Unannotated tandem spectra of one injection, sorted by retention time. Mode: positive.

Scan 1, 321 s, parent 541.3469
102.091 0.033
155.100 0.044
177.108 0.024
209.082 0.040
235.050 0.029
242.109 0.022
286.170 0.026
289.154 0.029
300.072 0.040
371.218 0.031
395.273 0.026
497.268 0.050
512.895 0.031
523.341 0.023
525.283 0.035
538.306 0.029
539.320 0.016
539.830 0.023
541.344 1.000

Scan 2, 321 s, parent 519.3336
89.058 0.107
109.092 0.077
133.081 0.054
153.118 0.058
154.129 0.036
165.087 0.036
169.075 0.045
207.087 0.039
221.150 0.045
250.279 0.071
251.056 0.068
257.091 0.053
261.216 0.039
307.091 0.038
317.090 0.038
349.179 0.036
363.156 0.043
391.077 0.036
428.222 0.043
475.188 0.075
477.191 0.066
479.095 0.038
509.264 0.039
516.320 0.060
516.566 0.032
517.362 0.255
519.332 1.000

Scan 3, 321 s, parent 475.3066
106.077 0.095
146.063 0.077
147.113 0.088
249.962 0.099
251.044 0.263
271.179 0.088
276.930 0.117
307.111 0.080
308.102 0.102
333.273 0.088
363.175 0.318
383.176 0.080
452.429 0.077
473.338 1.000
475.310 0.361

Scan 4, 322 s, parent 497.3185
80.057 0.128
89.057 0.132
102.065 0.288
135.092 0.087
168.008 0.094
179.056 0.111
181.152 0.219
185.137 0.073
317.896 0.128
333.180 0.083
383.201 0.108
494.329 0.083
497.316 1.000

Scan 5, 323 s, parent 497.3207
87.083 0.035
89.060 0.041
111.044 0.048
121.102 0.041
133.083 0.038
139.115 0.039
160.057 0.045
207.060 0.032
285.955 0.032
298.209 0.041
327.100 0.035
441.251 0.024
481.265 0.029
495.331 0.023
497.317 1.000

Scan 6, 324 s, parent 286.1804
95.105 0.089
107.857 0.060
112.122 0.051
146.060 0.067
147.067 0.149
159.071 0.053
160.097 0.087
162.055 0.065
168.099 0.058
175.057 0.202
186.054 1.000
187.057 0.070
188.069 0.299
198.088 0.051
200.071 0.149
201.068 0.075
202.084 0.207
202.780 0.046
209.101 0.075
213.940 0.080
284.243 0.067

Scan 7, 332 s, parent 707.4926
153.047 0.098
161.132 0.079
169.051 0.067
179.133 0.077
189.070 0.058
368.350 0.060
402.965 0.072
575.333 0.062
636.408 0.060
704.449 0.082
707.494 1.000

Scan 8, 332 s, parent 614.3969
188.098 0.137
221.084 0.115
290.218 0.070
314.296 0.111
321.247 0.102
375.221 0.076
377.211 0.070
420.228 0.089
423.199 0.064
520.241 0.064
554.968 0.083
578.885 0.124
596.329 0.064
614.393 1.000

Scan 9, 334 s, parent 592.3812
89.051 0.047
171.137 0.041
256.878 0.036
285.266 0.042
309.201 0.088
314.215 0.042
314.294 0.041
314.734 0.071
340.280 0.054
407.192 0.041
453.190 0.032
459.358 0.041
531.387 0.036
532.437 0.032
589.385 0.218
590.403 0.124
592.377 1.000

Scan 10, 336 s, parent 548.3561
121.095 0.043
147.067 0.031
207.106 0.032
211.134 0.034
249.897 0.043
259.110 0.031
265.188 0.032
275.310 0.031
283.181 0.044
301.134 0.037
363.158 0.050
417.385 0.029
419.223 0.032
420.215 0.052
487.369 0.110
490.371 0.028
545.364 0.256
546.375 0.125
548.352 1.000

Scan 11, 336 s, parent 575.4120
270.194 0.031
271.190 0.042
275.194 0.039
297.198 0.042
302.175 0.036
317.239 0.039
379.170 0.206
380.182 0.031
479.241 0.053
548.426 0.045
571.883 0.036
575.409 1.000

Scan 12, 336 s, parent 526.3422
172.064 0.044
180.082 0.034
302.097 0.036
313.097 0.040
314.090 0.030
339.247 0.037
383.177 0.042
480.302 0.045
509.323 0.030
510.316 0.034
511.325 0.037
526.338 1.000

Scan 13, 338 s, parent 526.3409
89.057 0.059
177.117 0.061
188.973 0.052
241.059 0.086
249.222 0.050
251.249 0.063
283.267 0.048
301.189 0.093
324.144 0.048
415.200 0.052
506.981 0.091
509.295 0.054
523.283 0.029
524.303 0.045
526.342 1.000

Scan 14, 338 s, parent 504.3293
89.057 0.082
133.085 0.123
140.956 0.070
210.967 0.051
269.095 0.044
300.946 0.049
318.079 0.044
319.139 0.091
352.990 0.063
419.210 0.063
443.330 0.091
462.738 0.047
478.237 0.049
501.337 0.190
501.806 0.053
502.391 0.068
504.328 1.000

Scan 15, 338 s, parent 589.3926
179.159 0.056
232.108 0.061
348.239 0.084
349.176 0.102
351.172 0.076
407.188 0.056
408.228 0.053
409.234 0.074
441.261 0.076
448.278 0.084
519.268 0.104
531.374 0.359
532.368 0.069
564.302 0.053
589.389 1.000

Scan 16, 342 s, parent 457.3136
158.056 0.068
193.052 0.044
275.107 0.197
276.142 0.125
399.288 0.050
434.114 0.052
435.110 0.042
457.313 1.000

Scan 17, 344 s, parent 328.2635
81.070 0.016
149.130 0.009
158.064 0.013
159.068 0.226
159.180 0.013
160.064 0.037
168.074 0.009
172.006 0.009
172.077 0.153
172.951 0.010
173.083 0.026
175.053 0.016
175.197 0.010
184.074 0.077
185.084 0.013
186.083 0.019
188.072 0.009
202.146 0.012
212.163 0.009
243.152 0.011
326.247 0.164
326.381 0.010
326.756 0.006
328.263 1.000

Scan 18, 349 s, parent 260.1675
132.035 0.104
147.064 0.282
158.056 0.109
172.072 0.104
174.051 0.173
175.062 0.257
177.075 0.134
186.056 0.248
188.063 0.149
203.126 0.124
214.127 0.119
218.118 0.109
230.141 0.119
244.168 1.000
245.174 0.411
246.223 0.114

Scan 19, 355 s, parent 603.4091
90.058 0.070
130.932 0.142
135.107 0.090
145.041 0.059
221.160 0.065
310.205 0.061
333.973 0.057
349.192 0.052
407.181 0.052
408.177 0.046
490.582 0.052
494.260 0.081
545.397 0.135
546.443 0.046
557.419 0.076
567.365 0.048
568.489 0.046
603.407 1.000

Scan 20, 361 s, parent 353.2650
137.055 0.222
145.056 0.267
159.067 0.689
172.075 1.000
179.184 0.267
184.081 0.233
186.087 0.267
200.094 0.367
228.134 0.645
242.188 0.389
284.190 0.311
298.221 0.256
329.190 0.344
350.336 0.333
351.267 0.322
353.265 0.300

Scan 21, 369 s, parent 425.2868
172.114 0.066
187.111 0.077
222.908 0.055
235.109 0.081
240.908 0.066
280.303 0.048
281.168 0.055
289.010 0.108
307.002 0.051
312.296 0.059
313.209 0.059
315.187 0.046
425.286 1.000

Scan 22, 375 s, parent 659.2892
299.213 0.031
391.165 0.049
392.147 0.025
393.085 0.029
412.089 0.026
449.224 0.038
525.182 0.023
562.094 0.022
644.296 0.020
654.513 0.027
655.341 0.033
659.289 1.000

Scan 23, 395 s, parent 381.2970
83.080 0.227
95.086 0.173
109.105 0.153
111.085 0.167
149.136 0.193
156.075 0.300
159.069 0.813
172.073 1.000
173.082 0.180
174.085 0.247
214.125 0.173
215.126 0.153
219.221 0.167
228.138 0.273
240.288 0.207
251.229 0.127
254.249 0.187
256.163 0.160
271.201 0.133
278.279 0.193
279.269 0.140
282.313 0.160
310.216 0.173
311.205 0.253
324.330 0.167
338.347 0.187
339.246 0.153
381.295 0.133

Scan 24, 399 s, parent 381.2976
121.103 0.271
159.068 0.682
167.117 0.329
172.074 1.000
179.193 0.235
291.795 0.341
303.295 0.329
311.296 0.282
326.252 0.282

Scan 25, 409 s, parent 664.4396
160.074 0.069
168.017 0.064
181.033 0.051
187.941 0.092
258.146 0.051
274.201 0.069
333.181 0.087
403.184 0.064
414.292 0.051
415.863 0.056
455.338 0.059
457.312 0.061
463.261 0.084
661.496 0.099
661.737 0.036
664.441 1.000

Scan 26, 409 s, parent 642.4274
89.045 0.075
166.072 0.090
234.894 0.042
244.167 0.057
260.148 0.044
288.191 0.048
289.296 0.053
312.286 0.051
315.176 0.059
341.246 0.057
372.326 0.079
394.819 0.081
427.302 0.079
468.461 0.048
471.280 0.044
596.440 0.046
639.597 0.055
640.597 0.095
642.427 1.000

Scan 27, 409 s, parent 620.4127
164.099 0.106
359.342 0.090
365.092 0.056
397.280 0.056
485.359 0.101
574.356 0.070
617.418 0.070
620.410 1.000

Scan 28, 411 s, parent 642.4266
133.085 0.055
162.056 0.043
164.107 0.045
255.236 0.047
283.267 0.100
285.169 0.053
289.155 0.047
347.265 0.061
463.247 0.039
513.432 0.039
538.219 0.057
583.281 0.078
598.387 0.072
639.362 0.063
642.429 1.000

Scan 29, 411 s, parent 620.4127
90.058 0.056
144.076 0.050
177.109 0.035
221.151 0.039
286.171 0.045
296.123 0.047
326.271 0.037
338.848 0.031
357.182 0.056
363.195 0.034
423.251 0.039
579.478 0.031
617.904 0.047
618.432 0.032
620.412 1.000

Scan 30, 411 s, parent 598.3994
137.130 0.063
158.064 0.048
230.113 0.046
233.149 0.076
235.070 0.048
258.146 0.055
275.131 0.044
305.241 0.067
344.894 0.063
360.321 0.053
447.200 0.053
480.457 0.053
486.764 0.099
557.254 0.061
579.377 0.072
589.083 0.055
596.289 0.095
598.399 1.000

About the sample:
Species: Pseudomonas aeruginosa
Instrument: microTOF LC
Sample: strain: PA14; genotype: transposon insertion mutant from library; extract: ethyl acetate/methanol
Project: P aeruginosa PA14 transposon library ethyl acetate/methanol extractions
